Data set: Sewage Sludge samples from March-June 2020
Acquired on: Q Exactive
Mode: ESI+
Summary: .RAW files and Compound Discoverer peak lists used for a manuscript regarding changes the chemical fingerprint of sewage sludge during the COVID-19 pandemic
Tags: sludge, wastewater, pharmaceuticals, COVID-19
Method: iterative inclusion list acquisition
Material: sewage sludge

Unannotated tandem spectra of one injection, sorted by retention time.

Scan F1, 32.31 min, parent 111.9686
# + 0-4%
50.0319,59.9311,69.0879,79.9972,88.0049,106.0150
# ++ 4-15%
97.0099,111.9688
# +++ 15-50%
70.9426,88.9530,89.0025,106.9631,107.0130
# ++++ 50-100%
98.0077

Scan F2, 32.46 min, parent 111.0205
# + 0-4%
57.9357,69.0707,69.9341,78.9996,96.0098
# ++ 4-15%
78.9949,87.0045,111.0205
# +++ 15-50%
106.0151
# ++++ 50-100%
88.0047,97.0099

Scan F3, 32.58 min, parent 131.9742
# ++ 4-15%
90.9485,100.0250,115.9644,118.0350
# +++ 15-50%
62.9299,86.0970,88.0048,89.0026,98.0077,108.9143,126.9243
# ++++ 50-100%
90.9038,97.0100,121.9662

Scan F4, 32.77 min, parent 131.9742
# ++ 4-15%
100.0248,107.0130,108.9140,115.9641
# +++ 15-50%
62.9299,86.0972,88.0048,89.0023,98.0076,106.0150,126.9246
# ++++ 50-100%
90.9038,97.0099,121.9663

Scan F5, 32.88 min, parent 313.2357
# ++ 4-15%
57.0707,69.0708,71.0863,81.0705,83.0859,95.0861,96.9957,188.9125,277.2145,295.2249,305.7511
# ++++ 50-100%
313.2354

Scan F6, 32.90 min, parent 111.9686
# + 0-4%
79.9971,91.9511,102.0215,104.9515
# ++ 4-15%
88.0046,97.0099,111.9687
# +++ 15-50%
70.9426,88.9529,89.0024,106.9633,107.0128
# ++++ 50-100%
98.0076

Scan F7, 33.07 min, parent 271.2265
# +++ 15-50%
55.0553,57.0709,67.0550,69.0707,81.0707,83.0862,95.0860,97.1017,107.0861,109.1017,217.1949
# ++++ 50-100%
85.1018,113.0963,271.2260

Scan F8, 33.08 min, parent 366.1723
# + 0-4%
90.9483,130.9790,148.9893,217.0531,219.0682,238.9447,273.0780,305.1198,321.1145,361.1660
# ++ 4-15%
323.1302,325.1441,341.1412
# ++++ 50-100%
343.1562

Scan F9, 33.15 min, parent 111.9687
# + 0-4%
59.9312,62.9798,64.0288,70.9924,107.0012
# ++ 4-15%
88.0049,97.0099,111.9688
# +++ 15-50%
70.9426,88.9530,106.9632,107.0128
# ++++ 50-100%
89.0025,98.0077

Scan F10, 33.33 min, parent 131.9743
# ++ 4-15%
100.0247,107.0130
# +++ 15-50%
62.9299,86.0971,88.0047,89.0026,98.0077,106.0150,108.9142,115.9641,126.9244
# ++++ 50-100%
90.9038,97.0099,121.9662

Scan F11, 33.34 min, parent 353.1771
# ++ 4-15%
86.0560,120.1124,290.1941,331.1355,337.9659
# +++ 15-50%
333.1515,353.1779
# ++++ 50-100%
335.1662

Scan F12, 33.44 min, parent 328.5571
# ++ 4-15%
105.0339,149.0235,167.9967,297.2969,304.0447,326.0546
# +++ 15-50%
190.0097,217.0263,239.0391,264.0182,273.0230,295.0364
# ++++ 50-100%
177.0019,199.0152

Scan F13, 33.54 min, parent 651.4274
# + 0-4%
58.0260,74.8995,382.7094
# ++ 4-15%
237.0584,255.0677,306.8340,333.1502,351.1598,358.2977,447.0735,506.4944,603.6190
# ++++ 50-100%
335.1664,353.1772

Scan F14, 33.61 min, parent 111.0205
# + 0-4%
57.9356,69.9346,92.0118,96.0097
# ++ 4-15%
55.0552,78.9949,78.9997,87.0046,111.0209
# +++ 15-50%
69.0707,106.0151
# ++++ 50-100%
88.0048,97.0099

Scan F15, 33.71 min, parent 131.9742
# ++ 4-15%
72.9380,100.0246,108.9143,115.9644,117.9603,118.0352
# +++ 15-50%
86.0970,88.0048,98.0076,126.9246
# ++++ 50-100%
62.9299,90.9038,97.0099,121.9664

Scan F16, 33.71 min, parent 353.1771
# + 0-4%
82.9560,95.0862,128.0111,215.9437,323.9192
# ++ 4-15%
92.0094,255.0672,283.1131,331.1342,351.1623
# +++ 15-50%
333.1499
# ++++ 50-100%
335.1662,353.1774

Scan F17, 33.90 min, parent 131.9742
# ++ 4-15%
107.0128,108.9142,126.9248
# +++ 15-50%
86.0969,88.0048,89.0025,98.0076,100.0247,106.0152,115.9644
# ++++ 50-100%
62.9299,90.9037,97.0099,121.9663

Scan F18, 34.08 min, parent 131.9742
# ++ 4-15%
107.0130,108.9143,117.9598,126.9246
# +++ 15-50%
62.9300,86.0971,88.0048,89.0026,106.0152,115.9645
# ++++ 50-100%
90.9038,97.0099,98.0076,121.9664

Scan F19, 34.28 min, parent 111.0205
# + 0-4%
55.0551,57.9356,69.9343,78.9950,78.9993,96.0101
# ++ 4-15%
69.0706,87.0046,111.0208
# +++ 15-50%
106.0152
# ++++ 50-100%
88.0048,97.0099

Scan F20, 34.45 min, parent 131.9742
# ++ 4-15%
106.0152,107.0128,113.9643,115.9644,116.9715
# +++ 15-50%
86.0970,89.0024,90.9037,98.0076,100.0248
# ++++ 50-100%
62.9299,88.0048,97.0100,121.9663

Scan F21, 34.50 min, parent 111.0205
# + 0-4%
55.0551,57.9356,69.9344,78.9997,83.0500,92.0093,96.0100
# ++ 4-15%
69.0707,78.9949,87.0046,111.0209
# +++ 15-50%
106.0150
# ++++ 50-100%
88.0047,97.0099

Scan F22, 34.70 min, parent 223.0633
# ++ 4-15%
55.0552,57.0710,83.0859,135.1171
# +++ 15-50%
69.0706,81.0704,91.0578,95.0859,109.1014,121.1014,149.1325,205.1948,207.0330
# ++++ 50-100%
223.0632

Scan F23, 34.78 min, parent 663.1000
# ++ 4-15%
92.0124,142.0310,351.1610,383.4638
# ++++ 50-100%
663.0999

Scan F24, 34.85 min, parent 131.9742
# ++ 4-15%
118.0350,126.9244,131.9746
# +++ 15-50%
86.0969,89.0024,90.9037,98.0078,100.0248,106.0148,115.9643
# ++++ 50-100%
62.9299,88.0047,97.0100,121.9664

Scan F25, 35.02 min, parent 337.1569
# ++ 4-15%
72.9379,90.9483,151.0204,179.0518,205.0668,251.0725,253.0879,269.0840,273.1140,296.1282
# +++ 15-50%
271.0977,309.1361,314.1416
# ++++ 50-100%
291.1249

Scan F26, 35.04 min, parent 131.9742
# ++ 4-15%
106.0151,117.9599
# +++ 15-50%
86.0970,89.0025,98.0076,100.0248,108.9142,115.9641,126.9245
# ++++ 50-100%
62.9299,88.0047,90.9038,97.0100,121.9663

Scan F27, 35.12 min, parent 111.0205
# + 0-4%
55.0552,57.9355,68.9980,69.0706,78.9993,87.0046,96.0098,102.9568
# ++ 4-15%
78.9952,111.0207
# +++ 15-50%
106.0152
# ++++ 50-100%
88.0048,97.0100

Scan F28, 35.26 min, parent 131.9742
# ++ 4-15%
108.9139,117.9599,118.0354
# +++ 15-50%
86.0969,89.0026,100.0247,106.0152,115.9642
# ++++ 50-100%
62.9299,88.0048,90.9037,97.0099,98.0077,121.9662

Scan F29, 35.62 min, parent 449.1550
# ++ 4-15%
72.0897,86.1050
# +++ 15-50%
57.0707,71.0863,85.1018,149.0230,150.0267,381.0809,383.0960,403.1227,444.1515
# ++++ 50-100%
369.2976,421.1332,426.1385

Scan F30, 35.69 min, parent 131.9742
# ++ 4-15%
117.9602,118.0353,126.9251
# +++ 15-50%
86.0971,88.0048,89.0026,90.9037,98.0076,100.0249,106.0152,115.9640
# ++++ 50-100%
62.9300,97.0099,121.9663
